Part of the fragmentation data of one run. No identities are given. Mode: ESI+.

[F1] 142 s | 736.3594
top: 736.363. mid: 727.823 337.135 275.118 727.313 267.097 535.628 197.080 356.656 488.157 525.230 592.227 593.306 110.850 226.103 523.668 574.108 405.138.

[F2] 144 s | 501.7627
top: 244.111 155.055. high: 341.177 127.056 245.118 310.174 252.110 323.161 492.756. mid: 479.260 167.091 342.168 499.253 380.721 158.077 333.155 334.663 405.706.

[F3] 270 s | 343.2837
top: 240.213. mid: 183.149 241.217 184.156 93.034 167.086 73.016 123.085 154.913 105.003 214.951 183.016 165.136 228.846 244.034 260.118 119.072 132.052.

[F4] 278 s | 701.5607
top: 184.051. high: 339.272. mid: 299.148 240.088 438.162 285.117 342.201 386.195 579.185 258.828 364.239 202.057 105.035 110.035 332.151 685.364 266.279 421.781.

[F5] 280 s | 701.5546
top: 184.049. mid: 159.058 306.176 229.136 185.052 213.093 184.080 264.286 432.260 242.139 124.056 173.094 158.064 282.285 296.181 474.082 395.983 442.199.

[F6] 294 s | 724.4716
top: 437.186. high: 438.191 337.086 439.196 184.050. mid: 409.160 664.458 310.261 311.247 102.020 407.434 107.015 295.217 159.096 120.127 212.249 228.160 433.235.

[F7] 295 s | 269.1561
top: 210.070. high: 184.051 183.044 159.044 197.056 211.078 172.052 196.055 129.039. mid: 177.015 224.090 145.025 154.034 212.075 198.060 230.111 155.050 183.068.

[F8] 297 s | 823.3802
top: 437.184. high: 438.191. mid: 409.237 439.195 186.057 348.170 120.047 343.235 608.025 171.086 392.089 538.115 437.275 268.001 303.108 134.043 311.146 174.053.

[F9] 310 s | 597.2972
top: 337.260. high: 338.259 154.984. mid: 109.067 263.221 261.019 339.273 179.091 81.027 111.087 98.952 175.124 163.123 136.050 133.070 243.193 282.266 529.137.

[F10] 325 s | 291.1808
top: 249.166 233.134. mid: 234.136 203.083 217.099 250.173 219.118 204.088 191.085 161.071 217.137 106.044 201.122 189.103 190.092 91.013 232.163 189.060.

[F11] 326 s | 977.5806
top: 454.285. high: 313.262 436.276 455.288 339.275 496.332. mid: 437.275 497.337 518.306 184.052 456.284 498.248 499.274 519.311 520.323 340.282 311.170 460.246.

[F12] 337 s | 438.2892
top: 266.268. high: 284.279. mid: 267.272 193.097 364.247 438.293 98.060 154.978. low: 187.127 349.268 98.949 119.014 275.878 337.089 381.889 420.175 405.150 420.270.

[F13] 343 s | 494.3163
top: 353.294. high: 184.048 354.298. mid: 393.285 109.071 167.953 185.078 111.083 355.305 95.047 322.296 124.972 98.074 97.068 121.072 81.031 371.158 142.041.

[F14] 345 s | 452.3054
top: 280.284. high: 281.289. mid: 298.294 181.076 378.265 279.935 197.161 152.969 378.301 252.258 125.043 309.311 89.023 242.270 119.052 121.033 140.052 136.090.

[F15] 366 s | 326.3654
top: 326.366. high: 186.199. mid: 233.157 86.025 268.287 324.306 140.955 310.294 187.200 173.065 123.090 216.127 137.031 184.050 185.184 210.062 124.071 269.261.

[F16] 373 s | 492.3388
top: 320.317. high: 321.320 338.334. mid: 242.263 248.104 100.037 237.158 110.074 418.305 474.316 205.899 228.061 231.969 461.928 98.951 138.097 85.069 184.056.

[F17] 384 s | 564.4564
top: 270.264. high: 564.457 265.127 508.385. mid: 282.261 271.267 562.421 309.316 546.434 492.357 221.094 140.048 124.968 83.009 104.069 450.300 197.063 184.048.

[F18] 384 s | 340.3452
top: 340.347. mid: 184.053 338.244 236.057 296.147 88.039 144.110 124.965 180.010 178.966 91.040 195.078 239.755 295.159 269.112 283.241 277.089 113.072.

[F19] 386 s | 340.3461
top: 340.345. mid: 95.047 170.070 91.009 184.048 240.189 255.137 233.209 297.301 130.092 238.089 224.100 268.284 123.978 119.053 289.164 124.969 173.057.

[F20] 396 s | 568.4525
top: 298.295. high: 184.050 104.073 169.066 197.057 568.454. mid: 311.275 566.449 299.301 236.228 198.052 209.000 195.072 215.141 372.369 264.255 498.902 88.046.

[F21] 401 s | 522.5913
top: 522.591. mid: 520.569 348.354. low: 270.296 271.302 448.344 437.720 85.064 367.370 147.087 268.278 298.330 302.848 284.279 128.038 110.073 185.052 97.062.

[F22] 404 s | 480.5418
top: 480.540. mid: 228.243 402.187 159.098 163.007 396.426 241.207 345.293 392.368 115.024 85.063 256.281 478.536 109.029 316.219 469.298 477.197 284.273.

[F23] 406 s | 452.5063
top: 452.512. high: 187.015. mid: 228.214 141.094 188.023 424.143 416.420 84.944 175.030 256.270 200.178 85.063 228.262 339.297 170.018 109.065 159.088 298.148.

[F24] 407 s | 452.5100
top: 452.506. high: 187.013. mid: 228.249 170.127 80.911 196.068 341.300 166.111 270.264 191.163 274.945 188.083 298.295 325.335 393.030 88.036 196.873 98.946.

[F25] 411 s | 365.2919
top: 365.288 136.081 221.072 284.286 148.083. high: 166.131 121.070 192.066 305.154 266.087 195.078 148.993 309.115 210.053 329.118 292.273 256.237 226.072.

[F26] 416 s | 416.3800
top: 416.380. high: 150.063. mid: 117.021 122.071 48.913 220.141 79.012 151.067 171.111 201.133 164.085 269.163 179.104 119.048 138.960 193.125 364.337 192.116.

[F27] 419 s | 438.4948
top: 438.493. mid: 214.232 195.106 223.131 371.173 308.277 342.160. low: 215.234 90.024 385.749 111.087 131.048 355.324 270.261 126.037 436.307 119.053 134.967.

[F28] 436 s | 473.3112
top: 361.181. high: 305.115 249.052. mid: 362.183 417.246 306.118 418.244 250.053 147.086. low: 251.052 306.168 173.014 363.185 473.312 132.075 418.289 305.172 152.988.

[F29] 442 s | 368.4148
top: 368.415. mid: 352.344 147.087 219.962 307.300 282.293 283.307 149.110 107.058 96.046 213.091 324.876 274.039 351.278 128.162 181.890 145.078 240.254.

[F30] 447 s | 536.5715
top: 536.572 262.236. high: 264.252. mid: 263.238 282.263 284.279 280.253 250.233 265.258 252.250 109.068 299.050 283.264 299.294 534.555 281.249. low: 256.241 285.279.

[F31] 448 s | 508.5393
top: 508.540. mid: 256.245 284.278. low: 257.249 326.328 340.353 126.028 142.909 396.003 130.091 377.198 498.169 506.564 113.104 172.140 381.322 506.796 239.810.

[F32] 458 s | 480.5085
top: 480.509. mid: 91.021 131.110 109.063 134.944 134.972 390.139 195.790 135.080 410.977 154.984 337.097 254.087 140.038 242.278 172.117 228.220 336.765.

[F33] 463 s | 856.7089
top: 184.050. mid: 577.508 854.697 504.322 578.518 799.530 296.964 783.537 283.010 196.051 350.253 413.156 148.964 185.056 366.138 483.062 199.122 579.507.

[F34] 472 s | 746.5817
top: 184.048. high: 744.598. mid: 185.045 390.261 602.483 359.258 226.108 641.185 98.024 160.068 121.070 308.071 376.813 245.110 337.264 470.836 729.051 530.775.

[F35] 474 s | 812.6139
top: 184.050. mid: 711.806 207.035 209.060 337.264 219.098 812.624 341.285 249.154 82.920 185.052 129.032 335.139 284.145 400.200 265.248 261.077 121.051.

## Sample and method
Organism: Homo sapiens
Instrument: maXis
Preparation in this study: Sputum thawed, extracted with ethyl acetate/methanol or ethanol, diluted in methanol with ampicillin standard; UPLC Kinetex C18 column, 0.1% formic acid water/acetonitrile gradient, Bruker maXis impact qTOF.
Material: sputum
Method: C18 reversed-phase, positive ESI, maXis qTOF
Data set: Cross Sectional CF Sputum Samples
